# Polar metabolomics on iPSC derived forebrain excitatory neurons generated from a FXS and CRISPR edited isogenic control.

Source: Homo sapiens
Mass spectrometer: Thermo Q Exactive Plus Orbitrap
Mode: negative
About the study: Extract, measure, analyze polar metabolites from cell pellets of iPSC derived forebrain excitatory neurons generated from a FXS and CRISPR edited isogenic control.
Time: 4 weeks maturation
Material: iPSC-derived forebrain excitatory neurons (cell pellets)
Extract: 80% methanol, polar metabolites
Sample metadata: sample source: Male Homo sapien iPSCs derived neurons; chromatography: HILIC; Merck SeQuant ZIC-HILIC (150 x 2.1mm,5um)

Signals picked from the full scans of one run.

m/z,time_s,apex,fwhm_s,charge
201.089,398,9.4e4,23,-
117.045,398,9.3e4,75,-
197.082,398,9.0e4,17,-
149.035,398,8.9e4,22,-
144.019,398,8.5e4,48,-
212.057,398,8.3e4,65,-
207.088,398,8.3e4,14,-
244.084,398,8.0e4,3,-
149.082,398,7.8e4,13,-
217.084,398,7.8e4,4,-
187.073,398,7.8e4,24,-
160.070,398,7.7e4,48,-
192.077,398,7.7e4,14,-
219.088,398,7.6e4,27,-
231.100,398,7.4e4,3,-
84.019,398,7.3e4,16,-
181.051,398,7.2e4,6,-
282.111,398,7.2e4,3,-
164.065,398,7.1e4,36,-
227.068,398,6.8e4,3,-
221.067,398,6.8e4,4,-
100.003,398,6.7e4,17,-
95.060,398,6.7e4,10,-
199.081,398,6.6e4,10,-
240.100,398,6.6e4,3,-
231.088,398,6.6e4,3,-
215.056,398,6.5e4,74,-
126.030,398,6.5e4,14,-
141.066,398,6.4e4,66,-
174.030,398,6.4e4,16,-
141.020,398,6.3e4,4,-
136.014,398,6.1e4,24,-
254.105,398,6.1e4,7,-
186.041,398,6.1e4,6,-
123.066,398,6.0e4,22,-
195.067,398,6.0e4,17,-
170.071,398,5.8e4,20,-
152.082,398,5.8e4,16,-
238.085,398,5.6e4,4,-
168.041,398,5.5e4,16,-
